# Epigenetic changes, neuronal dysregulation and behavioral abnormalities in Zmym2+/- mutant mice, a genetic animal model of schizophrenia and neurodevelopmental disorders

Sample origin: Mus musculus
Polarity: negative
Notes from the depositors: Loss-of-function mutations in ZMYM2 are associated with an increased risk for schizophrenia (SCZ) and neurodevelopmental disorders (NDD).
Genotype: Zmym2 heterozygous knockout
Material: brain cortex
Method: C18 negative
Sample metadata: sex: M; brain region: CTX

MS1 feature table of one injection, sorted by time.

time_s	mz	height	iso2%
705	122.976	8.7e5	-
705	526.293	1.4e6	5
705	221.154	7.4e5	-
705	271.227	4.1e5	-
706	89.024	8.9e5	-
707	118.918	1.7e6	-
707	343.227	7.9e5	-
707	121.999	6.6e5	-
708	269.212	8.7e5	-
708	243.899	3.1e5	-
708	118.927	5.8e5	-
709	118.918	1.8e6	-
709	122.976	8.6e5	-
709	129.976	5.0e5	-
710	112.986	1.0e6	-
710	121.999	6.5e5	-
710	118.927	6.1e5	-
710	241.181	3.7e5	-
711	106.041	5.1e5	-
711	114.934	1.3e6	-
711	291.160	3.1e5	-
711	233.154	2.4e6	2
712	243.196	5.4e5	-
712	118.918	1.7e6	-
713	438.298	7.2e5	-
714	271.227	5.2e5	-
714	528.308	2.1e6	6
715	546.280	9.4e5	6
715	578.218	7.7e5	-
715	504.270	7.0e5	6
715	536.207	5.8e5	10
716	521.260	3.1e5	-
716	112.986	8.0e5	-
717	106.041	3.6e5	-
718	506.324	1.3e6	5
718	89.024	1.0e6	-
718	121.999	7.5e5	-
718	610.335	4.3e5	-
718	638.275	1.9e6	10
718	580.360	1.7e6	7
718	634.332	1.6e6	7
718	556.317	1.3e6	38
718	618.307	1.2e6	6
718	651.323	4.4e5	-
719	122.976	9.6e5	-
719	89.024	8.3e5	-
720	343.227	3.4e5	-
720	122.976	8.8e5	-
721	89.024	8.3e5	-
722	118.927	5.6e5	-
722	106.041	3.9e5	-
722	319.227	2.8e6	2
722	269.212	6.6e5	-
724	118.918	1.6e6	-
724	118.927	5.7e5	-
725	343.227	3.3e5	-
725	122.976	8.5e5	-
725	297.243	4.7e5	-
726	118.927	5.8e5	-
726	271.227	4.7e5	-
726	596.296	3.8e5	-
727	122.976	9.5e5	-
727	89.024	8.7e5	-
728	112.986	9.2e5	-
728	118.927	5.2e5	-
729	89.024	8.6e5	-
729	118.927	6.0e5	-
729	616.361	5.6e5	8
730	106.005	4.6e5	-
731	269.212	6.8e5	-
731	319.227	1.8e6	3
731	122.976	9.0e5	-
732	118.918	1.6e6	-
732	121.999	7.5e5	-
732	106.041	5.2e5	-
732	122.976	8.2e5	-
733	466.293	5.6e5	5
734	89.024	8.6e5	-
736	122.976	9.4e5	-
736	118.927	6.2e5	-
737	118.918	1.5e6	-
737	112.986	1.0e6	-
737	554.345	8.6e5	7
737	121.999	7.2e5	-
737	277.144	7.7e5	-
737	106.041	7.8e5	-
740	121.999	7.7e5	-
740	118.927	5.9e5	-
740	592.361	4.9e5	-
741	122.976	8.3e5	-
741	269.212	6.8e5	-
741	319.227	2.3e6	2
741	271.227	5.3e5	-
742	89.024	8.4e5	-
742	106.041	4.9e5	-
742	122.976	8.4e5	-
742	827.563	6.6e5	-
744	89.024	7.9e5	-
745	118.927	6.1e5	-
745	297.243	5.2e5	-
745	112.986	9.0e5	-
746	118.927	5.8e5	-
748	118.918	1.3e6	-
748	447.134	3.6e5	-
748	112.986	8.7e5	-
749	89.024	8.1e5	-
749	112.986	9.7e5	-
749	122.976	8.3e5	-
749	118.927	6.2e5	-
749	201.906	3.1e5	-
751	343.227	4.1e5	-
751	112.986	9.4e5	-
752	106.041	5.8e5	-
753	106.005	4.8e5	-
753	89.024	8.4e5	-
754	199.170	9.7e5	-
754	106.005	4.2e5	-
754	89.024	8.2e5	-
754	269.212	6.7e5	-
755	106.041	5.8e5	-
755	118.927	6.4e5	-
755	112.985	9.3e5	-
755	122.976	8.4e5	-
755	89.024	8.1e5	-
757	118.918	1.3e6	-
757	118.927	6.3e5	-
757	112.986	9.9e5	-
757	122.976	8.8e5	-
757	106.005	4.7e5	-
758	106.041	9.8e5	-
758	205.159	3.8e5	-
759	118.927	6.1e5	-
759	118.918	1.2e6	-
759	548.296	4.8e5	-
759	580.234	3.3e5	9
759	554.324	3.1e5	-
760	122.976	8.9e5	-
760	106.041	9.0e5	-
760	165.040	4.9e5	9
761	89.024	7.8e5	-
762	106.041	4.6e5	-
762	585.351	5.0e5	6
764	118.927	5.6e5	-
765	89.024	8.4e5	-
765	106.041	7.1e5	-
765	118.927	5.6e5	-
765	106.005	5.0e5	-
767	114.934	1.4e6	-
767	826.560	1.3e6	-
767	118.918	1.1e6	-
767	106.005	5.5e5	-
767	129.976	4.5e5	-
767	89.024	8.1e5	-
767	118.927	5.8e5	-
769	118.918	1.1e6	-
769	89.024	7.8e5	-
769	106.005	5.4e5	-
770	106.041	9.5e5	-
770	122.976	8.9e5	-
770	118.918	1.1e6	-
772	299.259	2.5e6	2
772	122.976	8.6e5	-
772	89.024	8.2e5	-
772	106.041	6.0e5	-
774	269.212	6.0e5	-
775	122.976	8.4e5	-
775	89.024	8.5e5	-
775	112.986	6.9e5	-
776	548.296	1.9e6	5
776	580.233	1.5e6	9
776	565.286	6.8e5	-
776	578.275	3.9e5	-
777	118.918	8.5e5	-
779	106.005	5.5e5	-
779	582.376	2.0e6	8
779	640.291	1.7e6	9
779	636.348	1.4e6	6
779	558.332	1.2e6	36
779	508.339	1.1e6	7
779	620.322	6.6e5	7
781	122.976	1.0e6	-
781	89.024	8.8e5	-
781	297.243	3.6e5	-
781	106.041	1.7e6	-
781	83.025	3.4e5	-
781	106.005	5.8e5	-
781	118.927	5.7e5	-
781	779.563	4.5e5	-
781	722.512	3.7e5	-
781	249.186	5.7e5	-
782	831.594	4.0e5	-
782	106.041	7.2e5	-
783	122.976	8.5e5	-
785	122.976	9.0e5	-
785	89.024	8.3e5	-
785	106.005	6.0e5	-
785	118.927	5.6e5	-
787	106.005	5.7e5	-
787	122.976	9.1e5	-
787	89.024	8.0e5	-
787	118.918	8.1e5	-
787	299.201	7.9e5	-
787	118.927	5.4e5	-
788	106.041	1.6e6	-
788	89.024	8.4e5	-
788	112.986	1.0e6	-
788	122.976	9.1e5	-
790	118.918	7.8e5	-
791	249.149	4.9e5	-
791	106.041	2.4e6	-
791	118.927	5.7e5	-
791	89.024	8.0e5	-
792	122.976	9.7e5	-
793	778.559	8.7e5	-
793	830.591	7.4e5	-
793	297.243	7.2e5	-
793	106.005	5.9e5	-
793	118.927	5.8e5	-
793	506.324	5.8e5	-
793	777.547	3.7e5	-
793	766.539	3.4e5	-
794	122.976	9.4e5	-
794	106.041	2.0e6	-
794	118.918	6.7e5	-
794	118.927	5.6e5	-
795	112.985	1.1e6	-
795	106.005	6.5e5	-
795	118.927	5.8e5	-
796	594.376	6.2e5	7
796	106.041	2.3e6	-
797	112.986	1.1e6	-
797	122.976	1.0e6	-
798	89.024	8.3e5	-
798	83.025	6.5e5	-
798	469.210	4.7e5	-
798	145.050	4.1e5	-
798	107.036	3.6e5	-
798	109.041	3.1e5	-
800	269.212	7.5e5	-
801	89.024	8.2e5	-
801	118.927	5.8e5	-
801	122.976	9.4e5	-
801	532.301	3.1e5	-
801	106.041	1.6e6	-
801	89.024	8.0e5	-
803	112.986	1.1e6	-
803	89.024	8.2e5	-
804	89.024	8.4e5	-
804	122.976	9.5e5	-
804	83.025	5.2e5	-
804	133.999	3.1e5	-
805	271.227	7.5e5	-
805	106.041	2.3e6	-
805	112.986	1.1e6	-
805	118.918	5.1e5	-
806	106.005	6.5e5	-
807	297.243	5.1e5	-
808	106.005	6.6e5	-
809	122.976	1.0e6	-
809	89.024	8.8e5	-
809	118.927	5.9e5	-
810	106.005	6.6e5	-
812	112.986	1.1e6	-
813	319.227	3.7e5	-
813	122.976	1.0e6	-
813	89.024	9.0e5	-
814	112.986	1.2e6	-
814	118.927	5.8e5	-
814	106.005	7.0e5	-
814	121.999	1.2e6	-
814	89.024	8.3e5	-
815	106.041	2.7e6	-
815	122.976	1.1e6	-
817	106.005	7.1e5	-
817	83.025	1.0e6	-
817	107.036	4.9e5	-
817	109.041	4.2e5	-
817	377.272	3.1e5	-
817	107.044	3.1e5	-
817	145.052	3.1e5	-
817	118.927	5.9e5	-
819	118.927	5.9e5	-
820	112.986	1.1e6	-
820	122.976	1.1e6	-
820	106.005	7.6e5	-
820	133.999	3.8e5	-
820	89.024	9.4e5	-
821	112.986	1.1e6	-
821	107.036	3.5e5	-
822	529.279	1.6e6	7
823	96.960	3.0e6	-
823	112.986	1.2e6	-
823	118.927	5.6e5	-
823	122.976	1.2e6	-
823	89.024	9.0e5	-
825	112.986	1.2e6	-
825	325.217	6.4e5	-
826	89.024	8.5e5	-
826	112.986	1.2e6	-
828	89.024	9.3e5	-
829	109.041	3.1e5	-
829	89.024	8.3e5	-
829	133.999	3.8e5	-
830	121.999	1.5e6	-
830	96.960	2.6e6	-
830	369.158	7.9e5	10
830	118.927	6.3e5	-
832	89.024	9.7e5	-
832	106.005	9.7e5	-
832	83.025	9.5e5	-
832	107.036	4.3e5	-
832	109.041	4.1e5	-
832	96.960	2.8e6	-
832	122.976	1.2e6	-
832	118.918	3.7e5	-
832	773.580	3.6e5	-
832	748.526	3.3e5	-
834	112.986	1.1e6	-
834	776.544	8.6e5	-
834	746.512	7.6e5	-
834	455.249	1.9e6	6
834	409.244	6.6e5	-
834	118.927	6.2e5	-
834	472.239	4.6e5	9
834	110.007	3.5e5	-
834	112.985	1.3e6	-
834	89.024	8.7e5	-
835	118.927	5.7e5	-
835	277.217	7.7e5	-
836	89.024	8.5e5	-
837	107.036	6.2e5	-
837	109.040	4.3e5	-
838	187.097	3.8e5	-
838	122.976	1.2e6	-
839	118.927	6.0e5	-
839	112.986	1.2e6	-
840	106.005	9.3e5	-
840	89.024	9.1e5	-
840	271.227	6.2e5	-
840	121.029	3.3e5	-
840	130.041	3.1e5	-
841	110.007	3.8e5	-
841	146.966	2.3e6	-
841	277.217	1.7e6	2
841	106.005	1.0e6	-
841	118.927	6.1e5	-
842	96.960	2.3e6	-
843	89.024	8.7e5	-
843	295.189	4.2e5	-
844	106.005	9.7e5	-
844	83.025	9.8e5	-
844	107.036	6.8e5	-
844	109.041	4.5e5	-
844	145.052	4.3e5	-
846	83.025	6.8e5	-
846	118.927	5.7e5	-
847	112.986	1.1e6	-
847	96.960	2.1e6	-
847	146.966	1.8e6	-
848	89.024	8.5e5	-
848	146.011	3.6e5	-
848	96.960	2.1e6	-
848	112.985	1.1e6	-
848	110.007	4.4e5	-
849	171.102	8.6e5	-
850	96.960	2.2e6	-
850	83.025	2.0e6	-
850	107.036	1.5e6	-
850	109.040	8.7e5	-
850	145.052	8.3e5	-
850	130.041	6.8e5	-
850	131.036	6.0e5	-
850	118.927	6.0e5	-
850	133.052	5.4e5	-
850	92.025	5.3e5	-
850	132.057	4.9e5	-
850	120.057	4.7e5	-
850	157.052	4.3e5	-
850	121.052	4.3e5	-
850	146.011	3.9e5	-
850	118.041	3.3e5	-
850	110.036	3.2e5	-
850	163.062	3.1e5	-
850	122.976	1.4e6	-
850	89.024	9.0e5	-
850	127.001	4.8e5	-
852	106.005	1.1e6	-
853	90.009	3.6e5	-
853	130.041	6.0e5	-
853	121.052	3.1e5	-
854	83.025	1.4e6	-
854	107.036	1.2e6	-
854	145.052	7.6e5	-
854	109.040	6.4e5	-
854	131.036	6.1e5	-
854	132.057	4.4e5	5
854	92.025	4.0e5	-
854	133.052	4.0e5	-
854	157.052	3.9e5	-
854	106.005	1.1e6	-
